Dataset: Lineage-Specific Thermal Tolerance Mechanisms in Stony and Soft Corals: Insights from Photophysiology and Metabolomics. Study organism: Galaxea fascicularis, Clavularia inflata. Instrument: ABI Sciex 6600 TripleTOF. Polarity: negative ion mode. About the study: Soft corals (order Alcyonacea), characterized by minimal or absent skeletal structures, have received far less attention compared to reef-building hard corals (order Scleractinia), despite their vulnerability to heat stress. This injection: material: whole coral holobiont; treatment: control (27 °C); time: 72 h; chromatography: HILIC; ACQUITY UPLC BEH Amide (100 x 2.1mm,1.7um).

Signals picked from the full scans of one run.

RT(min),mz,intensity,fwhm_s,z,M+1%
3.22,86.025,1.2e6,81,-,-
3.22,136.052,1.1e6,128,-,-
3.22,629.502,9.7e5,3,-,-
3.22,563.383,6.9e5,3,-,-
3.22,149.036,6.9e5,18,-,-
3.22,427.138,6.5e5,3,-,-
3.24,91.030,1.2e7,7,-,-
3.24,480.346,1.1e7,3,1,29
3.24,554.383,6.1e6,3,1,28
3.24,500.278,2.5e6,3,-,-
3.24,537.368,2.1e6,3,-,-
3.24,299.034,1.9e6,5,-,-
3.24,119.025,1.3e6,183,-,-
3.24,530.339,1.2e6,3,-,-
3.24,462.335,1.1e6,3,-,-
3.24,171.068,1.0e6,120,-,-
3.24,88.015,7.6e5,14,-,-
3.24,566.382,7.2e5,3,-,-
3.24,121.041,7.1e5,179,-,-
3.24,506.326,6.2e5,3,-,-
3.25,71.014,1.2e7,3,1,5
3.25,229.003,1.6e6,4,-,-
3.25,213.025,1.4e6,3,-,-
3.25,114.056,7.4e5,3,-,-
3.27,478.294,5.3e6,3,1,23
3.27,540.367,2.1e6,3,1,30
3.27,939.510,7.0e5,5,-,-
3.28,120.057,2.3e6,91,-,-
3.28,119.036,1.9e6,118,-,-
3.28,192.030,1.5e6,22,-,-
3.28,434.305,1.1e6,3,-,-
3.28,86.001,1.1e6,86,-,-
3.28,480.311,8.0e5,7,-,-
3.28,156.057,7.7e5,125,-,-
3.28,208.000,7.1e5,48,-,-
3.29,106.041,1.1e7,15,-,-
3.29,109.041,2.9e6,183,-,-
3.29,160.025,1.6e6,3,-,-
3.30,135.020,7.0e6,88,-,-
3.30,173.047,6.6e5,21,-,-
3.32,452.315,6.1e6,3,1,24
3.32,425.375,5.1e6,3,1,24
3.32,671.514,4.0e6,4,1,43
3.32,143.071,8.4e5,3,-,-
3.34,169.052,8.4e5,184,-,-
3.35,657.498,1.2e7,4,1,42
3.35,110.036,6.8e6,187,-,-
3.35,195.067,1.8e6,6,-,-
3.36,411.359,3.1e6,3,1,28
3.36,438.299,1.7e6,3,-,-
3.36,133.052,1.6e6,175,-,-
3.36,643.483,1.5e6,3,1,44
3.36,164.047,7.8e5,121,-,-
3.37,124.052,2.7e6,65,-,-
3.37,157.052,2.0e6,183,-,-
3.37,142.041,1.2e6,128,-,-
3.37,181.033,1.1e6,5,-,-
3.38,397.344,8.6e6,3,1,27
3.39,85.006,2.2e6,3,-,-
3.39,258.955,7.9e5,3,-,-
3.39,264.055,7.7e5,6,-,-
3.40,480.310,8.9e5,7,-,-
3.40,301.042,7.9e5,3,-,-
3.40,317.019,6.3e5,3,-,-
3.41,108.020,4.6e6,185,-,-
3.41,383.328,6.6e5,3,-,-
3.42,907.570,2.1e6,4,1,53
3.43,479.326,9.9e5,5,1,20
3.43,267.047,9.1e5,40,-,-
3.43,893.555,6.7e5,3,-,-
3.45,309.101,1.4e6,4,-,-
3.45,879.540,1.2e6,3,1,55
3.45,725.375,1.1e6,3,-,-
3.46,99.020,1.2e7,6,-,-
3.46,106.041,1.1e7,13,-,-
3.46,450.336,6.7e6,3,1,25
3.46,82.041,5.4e6,6,-,-
3.46,82.030,4.1e6,32,-,-
3.47,117.021,2.2e6,183,-,-
3.47,230.024,7.0e5,3,-,-
3.47,229.181,6.6e5,3,-,-
3.48,256.023,3.8e6,5,-,-
3.48,258.020,1.2e6,4,-,-
3.48,112.004,8.2e5,6,-,-
3.48,317.078,7.3e5,38,-,-
3.49,436.320,1.4e6,3,-,-
3.49,259.013,1.0e6,4,-,-
3.50,306.120,9.2e6,5,1,14
3.50,231.087,1.4e6,5,-,-
3.50,263.114,7.3e5,4,-,-
3.51,190.036,1.8e6,4,-,-
3.51,196.029,8.5e5,5,-,-
3.51,236.068,7.4e5,8,-,-
3.52,912.606,1.0e6,3,1,42
3.53,653.376,1.6e6,3,1,37
3.54,122.025,3.7e6,2,-,-
3.56,673.345,6.2e6,3,1,39
3.56,94.981,2.9e6,5,-,-
3.56,671.329,2.5e6,3,1,28
3.56,245.078,2.3e6,4,-,-
3.56,236.991,2.3e6,53,1,18
3.56,397.135,2.1e6,4,-,-
3.56,415.146,1.9e6,3,1,16
3.56,733.366,9.8e5,3,-,-
3.56,79.957,7.9e5,5,-,-
3.57,699.360,1.2e6,3,-,-
3.57,709.322,9.6e5,3,-,-
3.57,252.970,6.4e5,4,-,-
3.58,99.020,1.2e7,7,-,-
3.58,106.041,1.0e7,5,-,-
3.58,280.014,9.6e5,3,-,-
3.58,264.036,8.0e5,4,-,-
3.58,78.035,7.4e5,4,-,-
3.60,469.402,1.7e6,3,-,-
3.61,182.930,8.7e5,5,-,-
3.61,157.908,6.5e5,7,-,-
3.62,155.911,9.8e5,5,-,-
3.62,130.889,9.3e5,7,-,-
3.62,467.386,9.0e5,3,-,-
3.62,151.026,7.4e5,60,-,-
3.63,325.108,5.9e6,5,1,12
3.63,455.386,5.6e6,3,1,30
3.63,82.041,5.2e6,4,-,-
3.63,465.370,1.7e6,3,-,-
3.63,80.917,8.1e5,11,-,-
3.63,78.919,7.0e5,13,-,-
3.64,564.368,1.3e7,3,1,30
3.64,112.015,4.4e6,28,-,-
3.64,449.304,2.7e6,3,1,25
3.64,260.078,1.1e6,33,-,-
3.64,423.288,9.0e5,3,-,-
3.64,120.032,6.7e5,78,-,-
3.66,241.119,3.5e6,3,1,16
3.66,333.073,2.9e6,15,-,-
3.66,599.359,1.0e6,3,-,-
3.66,229.083,8.1e5,3,-,-
3.66,255.084,7.9e5,3,-,-
3.66,405.278,7.4e5,9,-,-
3.66,583.382,6.5e5,3,-,-
3.67,550.352,3.0e6,3,1,28
3.67,96.057,1.2e6,182,-,-
3.67,242.067,9.9e5,39,-,-
3.68,91.030,1.1e7,11,-,-
3.68,106.041,1.0e7,8,-,-
3.68,439.354,2.5e6,3,1,30
3.68,85.006,1.5e6,3,-,-
3.68,225.036,1.1e6,9,1,26
3.68,240.088,1.0e6,9,-,-
3.68,128.892,9.8e5,8,-,-
3.68,257.819,7.3e5,9,-,-
3.68,163.051,6.2e5,85,-,-
3.69,255.822,7.1e5,7,-,-
3.70,536.336,1.6e6,3,-,-
3.71,82.041,5.3e6,9,-,-
3.71,191.056,1.2e6,5,-,-
3.72,250.120,1.6e6,5,-,-
3.72,240.135,1.2e6,3,-,-
3.72,571.328,9.7e5,3,-,-
3.72,92.024,6.4e5,8,-,-
3.73,150.998,1.0e6,82,-,-
3.73,165.067,8.7e5,40,-,-
3.73,223.073,6.4e5,39,-,-
3.75,229.131,1.0e6,3,-,-
3.77,399.323,9.7e6,3,1,22
3.77,267.074,4.4e6,14,1,11
3.77,196.029,1.2e6,4,-,-
3.77,201.021,7.5e5,21,-,-
3.78,231.062,7.8e5,4,-,-
3.79,292.104,7.6e5,4,-,-
3.80,114.056,8.3e5,4,-,-
3.80,439.304,7.3e5,5,-,-
3.82,344.999,7.4e5,30,-,-
3.83,187.010,2.7e6,49,-,-
3.83,202.987,2.7e6,36,-,-
3.84,106.041,9.9e6,8,-,-
3.84,126.971,6.7e6,34,-,-
3.84,481.294,8.3e5,5,-,-
3.88,99.020,1.2e7,7,-,-
3.88,82.030,3.6e6,3,-,-
3.88,130.889,1.5e6,4,-,-
3.88,128.892,1.2e6,5,-,-
3.89,82.041,5.7e6,11,-,-
3.89,152.039,3.2e6,4,1,7
3.89,472.234,8.1e5,3,-,-
3.91,91.030,9.5e6,9,-,-
3.91,112.040,5.2e6,33,-,-
3.91,96.045,9.7e5,66,-,-
3.91,137.072,7.8e5,9,-,-
3.91,72.009,7.0e5,93,-,-
3.93,181.062,1.4e6,11,-,-
3.93,194.906,9.0e5,5,-,-
3.95,510.320,4.8e6,6,1,26
3.95,423.288,1.9e6,6,-,-
3.96,87.020,7.0e6,13,-,-
3.98,120.009,1.2e6,17,-,-
3.98,124.040,1.1e6,32,-,-
3.98,599.321,1.1e6,3,-,-
3.98,126.056,7.1e5,36,-,-
3.99,160.041,8.3e5,24,-,-
4.00,152.039,2.5e6,4,-,-
4.00,231.062,1.4e6,3,-,-
4.00,191.020,1.1e6,17,-,-
4.01,136.991,6.3e6,4,1,8
4.01,239.071,2.8e6,4,-,-
4.01,279.003,2.3e6,5,1,24
4.01,294.981,2.2e6,4,-,-
4.01,232.042,2.1e6,4,-,-
4.01,197.013,1.3e6,4,-,-
4.01,259.061,1.2e6,4,-,-
4.01,353.139,1.2e6,3,-,-
4.01,356.980,1.1e6,3,-,-
4.01,436.992,1.1e6,5,-,-
4.01,234.039,8.2e5,5,-,-
4.01,372.958,7.5e5,3,-,-
4.01,85.008,7.2e5,3,-,-
4.01,79.957,6.3e5,6,-,-
4.02,106.041,1.0e7,9,-,-
4.02,93.009,6.2e6,22,-,-
4.02,156.067,2.1e6,10,-,-
4.07,112.015,4.0e6,7,-,-
4.07,169.062,1.5e6,8,-,-
4.07,187.036,6.2e5,5,-,-
4.09,151.051,1.4e6,10,-,-
4.09,413.105,6.5e5,3,-,-
4.10,240.028,7.5e6,3,-,-
4.10,134.895,5.9e6,3,-,-
4.10,386.086,2.9e6,3,-,-
4.10,192.959,2.8e6,3,-,-
4.10,242.025,2.8e6,3,-,-
4.10,176.981,2.4e6,3,-,-
4.10,405.278,2.0e6,3,-,-
4.10,136.892,1.8e6,4,-,-
4.10,80.917,1.7e6,3,-,-
4.10,235.073,1.6e6,4,-,-
4.10,92.928,1.4e6,3,-,-
4.10,222.018,1.4e6,3,-,-
4.10,78.919,1.3e6,3,-,-
4.10,94.925,1.1e6,4,-,-
4.10,178.978,1.0e6,3,-,-
4.10,223.036,9.7e5,4,-,-
4.10,308.089,9.7e5,3,-,-
4.10,166.051,8.8e5,3,-,-
4.10,194.956,8.4e5,3,-,-
4.10,191.046,6.8e5,28,-,-
4.10,390.131,6.6e5,3,-,-
4.11,486.250,6.9e6,3,1,29
4.11,87.020,6.1e6,9,-,-
4.11,212.057,2.8e6,33,-,-
4.11,236.068,2.1e6,7,-,-
4.11,166.015,1.8e6,5,-,-
4.11,528.261,1.7e6,4,-,-
4.11,303.233,1.3e6,3,-,-
4.11,284.078,1.1e6,3,-,-
4.11,238.036,1.1e6,3,-,-
4.11,290.115,1.0e6,11,-,-
4.11,502.245,9.0e5,4,-,-
4.11,238.073,7.6e5,39,-,-
4.11,337.105,7.5e5,13,-,-
4.11,334.970,7.0e5,4,-,-
4.12,82.041,5.5e6,7,-,-
4.15,183.016,1.2e6,5,-,-
4.16,99.020,1.1e7,7,-,-
4.22,82.041,5.0e6,2,1,4
4.22,112.015,3.7e6,10,-,-
4.22,92.928,1.1e6,4,-,-
4.22,94.925,7.6e5,3,-,-
4.24,93.009,6.4e6,3,-,-
4.24,116.973,7.4e5,6,-,-
4.25,141.017,9.8e6,25,1,4
4.25,87.020,5.2e6,11,-,-
4.25,162.839,5.2e6,5,-,-
4.25,160.842,4.9e6,5,-,-
4.25,164.836,1.8e6,5,-,-
4.25,257.819,1.3e6,4,-,-
4.25,255.822,1.3e6,7,-,-
4.27,91.030,1.2e7,22,-,-
4.28,98.025,8.1e6,15,-,-
4.28,167.013,2.2e6,5,-,-
4.28,124.004,7.1e5,8,-,-
4.30,82.041,5.7e6,13,-,-
4.30,140.010,1.3e6,3,-,-
4.31,227.006,3.0e6,3,-,-
4.31,256.059,2.2e6,3,-,-
4.31,259.013,7.7e5,3,-,-
4.31,258.056,6.5e5,3,-,-
4.32,79.030,8.3e6,74,-,-
4.32,89.015,4.4e6,30,-,-
4.32,201.802,2.1e6,10,-,-
4.32,193.816,1.1e6,11,-,-
4.33,116.929,3.8e6,15,-,-
4.33,122.976,1.2e6,48,-,-
4.33,168.015,9.2e5,79,-,-
4.34,194.906,2.2e6,7,-,-
4.34,328.045,7.2e5,5,-,-
4.36,99.020,1.0e7,5,-,-
4.36,151.015,2.1e6,9,-,-
4.36,94.030,1.6e6,9,-,-
4.36,124.004,9.9e5,4,-,-
4.38,166.037,8.4e5,5,-,-
4.40,91.030,1.3e7,8,-,-
4.40,79.030,9.3e6,5,1,5
4.40,106.041,8.8e6,5,-,-
4.40,155.036,6.5e5,23,-,-
4.42,333.050,1.3e7,5,1,11
4.42,168.034,3.9e6,4,-,-
4.42,112.015,3.8e6,8,-,-
4.42,164.072,1.2e6,9,-,-
4.43,93.009,6.9e6,11,-,-
4.43,126.970,5.9e6,107,-,-
4.43,152.996,2.5e6,5,-,-
4.43,301.027,8.9e5,46,-,-
4.44,116.025,6.6e6,88,-,-
4.44,116.929,5.2e6,9,-,-
4.44,105.046,2.6e6,108,-,-
4.45,99.020,1.1e7,3,-,-
4.46,82.041,5.4e6,4,-,-
4.46,82.030,3.8e6,37,-,-
4.46,85.006,1.4e6,5,-,-
4.49,106.041,9.3e6,8,-,-
4.51,162.839,3.3e6,4,-,-
4.51,218.103,1.1e6,6,-,-
4.52,134.036,2.3e6,186,-,-
4.52,130.087,1.5e6,7,-,-
4.53,93.009,7.2e6,13,-,-
4.53,90.010,3.0e6,5,-,-
4.53,175.025,2.8e6,5,-,-
4.53,169.062,2.6e6,3,-,-
4.53,223.028,2.6e6,3,-,-
4.53,129.019,2.5e6,6,-,-
4.53,142.051,1.6e6,5,-,-
4.53,184.073,1.4e6,5,-,-
4.53,326.022,1.3e6,28,1,36
4.53,89.024,1.2e6,22,-,-
4.53,157.062,1.1e6,3,-,-
4.53,166.995,1.1e6,24,-,-
4.53,441.018,1.0e6,41,1,28
4.53,221.033,8.9e5,5,-,-
4.53,116.035,8.3e5,5,-,-
4.53,119.017,7.7e5,3,-,-
4.53,194.022,7.0e5,3,-,-
4.53,143.046,6.9e5,3,-,-
4.55,82.041,5.9e6,6,-,-
4.55,501.027,1.8e6,27,1,49
4.55,682.977,7.1e5,13,1,42
4.55,379.004,6.5e5,17,-,-
4.56,181.048,3.7e6,3,-,-
4.56,260.024,3.5e6,5,-,-
4.56,138.042,2.1e6,3,-,-
4.56,283.029,1.4e6,48,-,-
4.56,201.016,6.6e5,12,-,-
4.56,189.980,6.6e5,30,-,-
4.57,517.004,1.6e6,26,-,-
4.57,282.005,1.3e6,5,-,-
4.57,224.033,1.3e6,7,-,-
4.57,216.992,6.6e5,20,-,-
4.57,485.049,6.5e5,23,-,-
4.57,144.067,6.4e5,7,-,-
4.58,99.020,1.1e7,7,-,-
4.58,343.037,6.3e6,26,1,33
4.58,139.026,5.3e6,5,1,4
4.58,185.010,2.4e6,30,-,-
4.58,96.020,1.4e6,15,-,-
4.58,487.253,6.7e5,9,-,-
4.58,686.958,6.6e5,3,-,-
4.59,290.034,1.9e6,5,-,-
4.59,312.016,6.2e5,6,-,-
4.60,186.008,3.1e6,28,-,-
4.62,359.015,1.1e7,26,1,22
4.62,91.030,9.6e6,5,-,-
4.62,253.060,5.8e6,3,-,-
4.62,226.049,4.2e6,3,-,-
4.62,82.030,3.4e6,7,-,-
4.62,90.010,2.5e6,3,-,-
4.62,220.996,2.2e6,27,-,-
4.62,341.999,1.6e6,42,1,28
4.62,222.135,1.1e6,6,-,-
4.62,188.005,1.1e6,20,-,-
4.62,157.036,1.0e6,22,-,-
4.62,175.062,9.9e5,3,-,-
4.63,203.023,1.2e7,29,-,-
4.63,202.026,9.9e6,29,1,18
4.63,374.992,6.4e6,24,1,10
4.63,345.034,1.9e6,22,1,21
4.63,258.056,9.4e5,4,-,-
4.63,283.078,6.4e5,5,-,-
4.63,159.015,6.3e5,27,-,-
4.64,87.020,4.4e6,5,-,-
4.64,256.059,2.6e6,5,-,-
4.65,98.025,3.5e6,5,-,-
4.65,174.993,2.9e6,50,-,-
4.65,283.130,1.2e6,4,-,-
4.65,199.988,1.2e6,105,-,-
4.65,88.015,8.6e5,189,-,-
4.65,218.999,6.3e5,24,-,-
4.66,100.004,1.9e6,209,-,-
4.66,299.006,1.2e6,44,-,-
4.66,218.103,1.1e6,4,-,-
4.66,204.026,8.8e5,27,-,-
4.67,120.057,2.0e6,91,-,-
4.67,203.983,8.2e5,26,-,-
